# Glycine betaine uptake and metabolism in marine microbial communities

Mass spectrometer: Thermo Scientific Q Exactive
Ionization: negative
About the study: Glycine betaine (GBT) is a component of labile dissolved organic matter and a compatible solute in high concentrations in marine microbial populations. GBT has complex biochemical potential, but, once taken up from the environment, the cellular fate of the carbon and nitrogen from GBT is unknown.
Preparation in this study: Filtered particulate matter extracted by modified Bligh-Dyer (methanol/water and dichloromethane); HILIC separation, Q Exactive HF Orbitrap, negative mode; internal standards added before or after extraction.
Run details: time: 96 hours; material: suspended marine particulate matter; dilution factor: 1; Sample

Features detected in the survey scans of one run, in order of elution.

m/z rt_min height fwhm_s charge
286.8890 20.36 1.7e5 6 -
112.9981 20.36 1.1e5 15 -
61.9981 20.38 2.3e5 11 -
65.9972 20.40 6.1e5 4 -
175.0620 20.40 5.9e5 5 -
108.0192 20.40 5.3e5 4 -
110.0349 20.40 4.6e5 14 -
125.0346 20.40 4.1e5 8 -
202.0732 20.40 3.1e5 4 -
69.0082 20.40 2.7e5 9 -
84.0191 20.40 2.6e5 17 -
161.0460 20.40 2.5e5 36 -
146.0350 20.40 2.4e5 25 -
140.0456 20.40 2.3e5 23 -
150.0301 20.40 2.0e5 11 -
139.0503 20.40 1.7e5 30 -
244.9036 20.40 1.6e5 29 -
87.0188 20.40 1.6e5 14 -
108.0556 20.40 1.3e5 8 -
137.9395 20.40 1.0e5 8 -
61.0052 20.43 2.2e5 7 -
134.9809 20.43 1.2e5 18 -
101.0345 20.43 1.1e5 18 -
346.8780 20.43 1.0e5 11 -
112.9845 20.43 9.6e4 17 -
61.0271 20.44 2.9e5 16 -
134.0715 20.44 1.8e5 14 -
100.0029 20.44 1.5e5 7 -
223.9249 20.44 1.2e5 13 -
60.9733 20.46 1.6e5 13 -
100.0393 20.47 1.7e5 68 -
110.0430 20.51 1.5e5 33 -
286.8887 20.52 1.7e5 14 -
123.9010 20.52 1.6e5 29 -
214.0802 20.52 1.6e5 46 -
129.0911 20.52 1.4e5 8 -
110.0236 20.52 8.6e4 9 -
274.9093 20.54 1.5e5 7 -
94.0286 20.54 1.5e5 15 -
107.0370 20.55 1.4e5 7 -
60.7634 20.55 1.3e5 7 -
105.9347 20.57 1.5e5 10 -
89.0232 20.57 1.2e5 9 -
93.0082 20.58 2.8e5 36 -
264.8998 20.58 1.2e5 10 -
75.9934 20.60 3.4e5 231 -
236.9147 20.60 1.5e5 34 -
87.0188 20.63 1.6e5 11 -
146.0715 20.65 2.0e5 34 -
65.9972 20.66 4.8e5 8 -
306.8846 20.68 1.2e5 8 -
247.9120 20.69 1.5e5 18 -
129.0911 20.69 1.4e5 8 -
182.9550 20.71 8.7e4 6 -
203.9285 20.73 2.0e5 6 -
245.9138 20.73 1.6e5 16 -
114.9347 20.73 9.7e4 4 -
177.0775 20.74 3.0e5 12 -
173.0825 20.74 2.5e5 11 -
239.9234 20.76 1.6e5 19 -
101.0345 20.76 1.1e5 14 -
98.9657 20.77 9.9e4 7 -
61.0270 20.79 3.6e5 40 -
61.9989 20.79 1.4e5 7 -
133.9842 20.79 1.2e5 5 -
121.0396 20.82 4.4e5 31 -
189.0775 20.82 4.1e5 5 -
73.0283 20.84 2.2e5 42 -
412.8486 20.84 1.6e5 11 -
61.0082 20.84 1.5e5 7 -
141.0004 20.87 8.5e4 6 -
60.9736 20.88 1.6e5 10 -
272.9243 20.88 1.3e5 9 -
268.9185 20.90 1.6e5 24 -
346.8770 20.90 1.5e5 28 -
101.0596 20.91 2.8e5 11 -
166.0615 20.91 2.2e5 17 -
139.0503 20.91 2.0e5 5 -
110.0430 20.91 1.6e5 19 -
264.8997 20.91 1.4e5 5 -
105.9348 20.91 1.1e5 12 -
157.0115 20.93 1.4e5 9 -
159.0668 20.95 5.4e5 13 -
226.0542 20.95 3.9e5 33 -
202.0730 20.95 3.5e5 5 -
133.0396 20.95 3.1e5 7 -
216.0887 20.95 2.9e5 3 -
150.0300 20.95 2.2e5 13 -
225.0890 20.95 1.6e5 12 -
87.0188 20.95 1.5e5 7 -
138.0187 20.95 1.2e5 10 -
289.8971 20.99 2.0e5 16 -
213.0728 20.99 1.7e5 26 -
276.9075 20.99 1.5e5 16 -
61.0169 21.01 4.3e5 7 -
304.9206 21.01 1.5e5 33 -
321.9011 21.01 1.3e5 13 -
98.9657 21.01 1.2e5 8 -
133.0591 21.02 1.5e5 43 -
322.8831 21.02 1.2e5 11 -
94.9919 21.04 4.7e5 83 -
342.8792 21.04 1.4e5 24 -
227.9846 21.06 2.1e5 38 -
249.9703 21.06 1.1e5 7 -
297.8859 21.07 1.0e5 6 -
112.9845 21.12 1.3e5 12 -
159.0668 21.14 5.7e5 10 -
133.0397 21.14 3.2e5 9 -
60.9568 21.14 3.1e5 10 -
247.9120 21.14 3.1e5 19 -
89.0134 21.14 1.9e5 7 -
210.0783 21.14 1.6e5 16 -
61.0103 21.14 1.5e5 11 -
228.0889 21.14 1.5e5 12 -
112.9982 21.14 1.1e5 6 -
90.0086 21.15 4.5e5 12 -
350.8681 21.17 1.5e5 14 -
232.0840 21.17 1.1e5 8 -
434.8419 21.17 9.3e4 6 -
227.9883 21.18 1.9e5 25 -
60.9740 21.18 1.7e5 18 -
189.0776 21.20 4.3e5 10 -
139.0503 21.20 2.3e5 12 -
286.9227 21.20 1.9e5 30 -
394.8508 21.20 1.9e5 28 -
179.0567 21.20 1.7e5 10 -
76.9868 21.20 1.6e5 9 -
96.0556 21.20 1.6e5 16 -
134.0714 21.20 1.5e5 10 -
108.0555 21.20 1.5e5 25 -
165.0774 21.20 1.3e5 22 -
92.0324 21.20 1.1e5 6 -
171.0669 21.21 5.9e5 28 -
93.0082 21.21 3.7e5 15 -
141.0297 21.21 1.6e5 7 -
147.0304 21.21 1.5e5 7 -
176.0459 21.21 1.5e5 13 -
151.0616 21.21 1.4e5 19 -
110.0236 21.21 1.2e5 13 -
180.0772 21.21 9.8e4 8 -
94.0286 21.23 1.6e5 12 -
114.9351 21.23 1.4e5 5 -
362.8757 21.23 1.2e5 8 -
67.0290 21.24 2.1e5 11 -
63.9995 21.24 1.6e5 18 -
160.0621 21.24 1.4e5 11 -
100.0029 21.24 1.3e5 8 -
246.9299 21.28 3.6e5 55 -
239.9232 21.28 1.9e5 41 -
280.8980 21.28 1.6e5 29 -
289.8972 21.28 1.5e5 8 -
292.9057 21.29 3.0e5 15 -
356.8853 21.29 3.0e5 25 -
214.0805 21.29 2.1e5 32 -
440.8578 21.29 1.4e5 6 -
88.0392 21.31 9.2e4 7 -
94.9919 21.34 3.8e5 21 -
72.0079 21.34 1.6e5 24 -
129.0912 21.34 1.2e5 22 -
554.8080 21.34 1.1e5 10 -
180.9574 21.36 4.8e5 122 -
303.9030 21.36 3.2e5 21 -
105.9348 21.36 9.1e4 11 -
101.0344 21.37 1.3e5 12 -
330.8721 21.37 8.5e4 9 -
140.9646 21.39 5.0e5 60 -
61.0168 21.39 3.2e5 24 -
389.8715 21.39 2.3e5 15 -
60.9787 21.39 2.3e5 8 -
333.8804 21.39 2.2e5 32 -
364.8733 21.39 1.9e5 10 -
378.8739 21.39 1.6e5 17 -
123.9011 21.39 1.3e5 13 -
60.9667 21.40 4.7e5 8 -
400.8683 21.40 3.5e5 11 -
312.9021 21.40 3.4e5 27 -
352.8947 21.40 2.0e5 33 -
120.0193 21.40 1.6e5 7 -
415.8580 21.40 1.3e5 11 -
112.9845 21.40 9.8e4 7 -
156.9423 21.42 4.8e5 31 -
144.9745 21.42 3.0e5 22 -
418.8666 21.42 2.4e5 22 -
311.8917 21.42 1.9e5 23 -
325.8915 21.42 1.8e5 8 -
362.8756 21.42 1.7e5 9 -
301.9047 21.42 9.3e4 5 -
80.0107 21.43 5.3e5 24 -
166.9567 21.43 3.8e5 25 -
353.8766 21.43 2.8e5 18 -
61.0042 21.45 3.0e5 8 -
336.8889 21.45 2.9e5 16 -
398.8701 21.45 2.4e5 17 -
328.8793 21.45 1.9e5 32 -
185.0825 21.45 1.5e5 11 -
157.0115 21.45 9.9e4 6 -
228.9317 21.47 5.1e5 20 -
345.8882 21.47 2.4e5 22 -
512.8226 21.47 1.6e5 11 -
347.8862 21.47 1.5e5 8 -
451.8530 21.47 1.4e5 8 -
406.8584 21.48 2.2e5 11 -
262.9076 21.48 1.8e5 46 -
291.8955 21.48 1.8e5 9 -
344.8774 21.48 1.8e5 14 -
409.8675 21.50 1.9e5 19 -
168.0772 21.53 3.6e5 7 -
135.0554 21.54 5.8e5 6 -
157.0512 21.54 5.7e5 6 -
147.0667 21.54 5.6e5 6 -
172.0621 21.54 3.5e5 7 -
172.0510 21.54 3.1e5 7 -
164.0822 21.54 2.3e5 11 -
188.0461 21.56 3.3e5 4 -
